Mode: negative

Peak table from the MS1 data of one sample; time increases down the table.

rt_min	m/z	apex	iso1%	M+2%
18.56	113.940	3.0e0	-	-
18.56	461.780	3.0e0	-	-
18.58	162.977	1.6e1	-	-
18.58	364.790	8.3e0	-	-
18.58	161.890	4.1e0	-	-
18.58	533.728	4.1e0	-	-
18.59	173.871	2.6e1	-	-
18.59	620.629	2.0e0	-	-
18.60	294.836	4.1e0	-	-
18.60	104.925	3.0e0	-	-
18.60	317.799	3.0e0	-	-
18.60	501.725	2.0e0	-	-
18.60	218.864	2.4e1	-	-
18.61	100.932	7.1e0	-	-
18.61	144.890	4.1e0	-	-
18.61	388.797	4.1e0	-	-
18.61	589.684	2.0e0	-	-
18.63	537.705	4.1e0	-	-
18.63	129.930	2.0e0	-	-
18.64	217.862	2.4e1	-	-
18.64	307.857	1.8e1	-	-
18.64	130.885	6.1e0	-	-
18.64	161.922	2.0e0	-	-
18.65	146.936	3.4e1	-	-
18.65	456.757	5.1e0	-	-
18.65	609.651	3.0e0	-	-
18.65	504.702	3.0e0	-	-
18.65	152.901	1.6e1	-	-
18.66	145.929	1.6e1	-	-
18.67	136.904	7.1e0	-	-
18.68	190.925	3.0e1	-	-
18.68	148.908	4.1e0	-	-
18.68	196.882	4.1e0	-	-
18.69	103.922	1.3e1	-	-
18.69	152.891	1.3e1	-	-
18.69	453.764	9.3e0	-	-
18.71	334.789	6.1e0	-	-
18.71	101.939	4.1e0	-	-
18.71	611.138	4.1e0	-	-
18.72	118.990	1.2e1	-	-
18.72	164.901	6.9e0	-	-
18.73	118.994	1.0e1	-	-
18.73	218.879	9.1e0	-	-
18.73	569.717	3.0e0	-	-
18.73	246.937	2.0e0	-	-
18.74	566.708	3.0e0	-	-
18.75	263.864	1.6e1	-	-
18.76	180.895	6.5e0	-	-
18.77	178.973	1.2e1	-	-
18.77	685.576	3.0e0	-	-
18.78	217.857	1.8e1	-	-
18.78	159.888	1.3e1	-	-
18.78	162.984	1.2e1	-	-
18.78	116.929	1.1e1	-	-
18.78	278.856	3.0e0	-	-
18.80	146.938	2.9e1	-	-
18.80	115.917	5.0e0	-	-
18.80	408.805	3.0e0	-	-
18.81	134.864	4.1e0	-	-
18.81	467.765	3.0e0	-	-
18.81	526.690	3.0e0	-	-
18.82	100.931	5.1e0	-	-
18.82	104.926	5.1e0	-	-
18.82	168.889	2.0e0	-	-
18.82	263.866	1.5e1	-	-
18.82	440.822	5.1e0	-	-
18.83	206.972	1.7e1	-	-
18.84	307.852	1.8e1	-	-
18.84	584.709	2.0e0	-	-
18.85	100.950	6.1e0	-	-
18.85	128.934	4.1e0	-	-
18.86	190.930	2.7e1	-	-
18.86	496.714	5.1e0	-	-
18.87	178.979	1.3e1	-	-
18.87	105.934	5.8e0	-	-
18.88	395.789	2.0e0	-	-
18.89	134.988	1.6e1	-	-
18.89	164.894	7.1e0	-	-
18.89	180.834	3.0e0	-	-
18.90	178.975	1.2e1	-	-
18.90	117.931	6.1e0	-	-
18.92	183.014	1.8e1	-	-
18.92	176.849	5.1e0	-	-
18.92	104.928	3.0e0	-	-
18.93	379.771	5.1e0	-	-
18.94	487.737	2.0e0	-	-
18.95	217.861	1.7e1	-	-
18.95	116.929	1.6e1	-	-
18.95	134.984	1.1e1	-	-
18.97	173.873	1.7e1	-	-
18.97	158.890	6.1e0	-	-
18.97	118.935	4.1e0	-	-
18.98	103.922	9.1e0	-	-
18.98	336.850	5.1e0	-	-
18.98	194.897	4.1e0	-	-
18.98	206.977	1.9e1	-	-
18.98	100.931	3.8e0	-	-
18.98	252.812	3.0e0	-	-
18.99	162.979	1.6e1	-	-
18.99	138.007	4.1e0	-	-
19.00	429.795	5.1e0	-	-
19.00	165.905	3.0e0	-	-
19.00	699.633	3.0e0	-	-
19.01	134.863	4.1e0	-	-
19.02	183.015	1.6e1	-	-
19.02	130.891	3.0e0	-	-
19.03	307.851	1.8e1	-	-
19.03	100.935	5.6e0	-	-
19.03	148.898	4.1e0	-	-
19.03	132.867	3.0e0	-	-
19.04	508.716	5.1e0	-	-
19.04	100.953	3.0e0	-	-
19.05	105.936	6.9e0	-	-
19.05	147.935	4.1e0	-	-
19.06	173.868	1.9e1	-	-
19.06	129.887	6.0e0	-	-
19.07	156.892	1.1e1	-	-
19.07	161.912	1.2e0	-	-
19.08	535.736	2.0e0	-	-
19.09	118.990	1.3e1	-	-
19.09	115.922	4.1e0	-	-
19.10	162.889	1.4e1	-	-
19.12	161.888	5.1e0	-	-
19.13	183.016	1.4e1	-	-
19.13	161.894	8.1e0	-	-
19.14	159.892	1.0e1	-	-
19.14	642.655	3.0e0	-	-
19.14	168.884	2.0e0	-	-
19.14	152.899	9.1e0	-	-
19.14	229.015	3.0e0	-	-
19.15	469.769	6.7e0	-	-
19.16	174.883	9.8e0	-	-
19.16	184.872	3.0e0	-	-
19.19	190.929	1.8e1	-	-
19.19	103.917	1.5e1	-	-
19.21	145.933	9.1e0	-	-
19.21	117.934	7.7e0	-	-
19.21	176.850	3.0e0	-	-
19.23	115.919	5.1e0	-	-
19.24	130.890	2.0e0	-	-
19.25	146.935	1.4e1	-	-
19.26	146.891	1.0e1	-	-
19.27	100.932	5.0e0	-	-
19.28	156.897	1.1e1	-	-
19.28	165.901	6.1e0	-	-
19.28	147.891	2.0e0	-	-
19.29	146.940	2.0e1	-	-
19.29	158.891	6.1e0	-	-
19.31	178.976	1.8e1	-	-
19.31	104.926	4.1e0	-	-
19.31	103.920	1.3e1	-	-
19.31	424.770	5.1e0	-	-
19.32	206.973	2.8e1	-	-
19.32	173.866	1.6e1	-	-
19.32	118.994	1.0e1	-	-
19.32	150.921	5.1e0	-	-
19.32	148.903	3.0e0	-	-
19.33	180.901	4.1e0	-	-
19.34	173.872	1.5e1	-	-
19.34	164.898	8.1e0	-	-
19.34	194.918	3.0e0	-	-
19.36	118.990	1.0e1	-	-
19.36	326.834	3.0e0	-	-
19.36	145.932	1.2e1	-	-
19.38	263.863	1.1e1	-	-
19.38	159.888	8.1e0	-	-
19.38	132.871	3.0e0	-	-
19.41	151.920	8.1e0	-	-
19.42	103.919	1.3e1	-	-
19.42	469.772	8.1e0	-	-
19.42	117.934	4.1e0	-	-
19.43	190.930	1.9e1	-	-
19.43	162.891	1.3e1	-	-
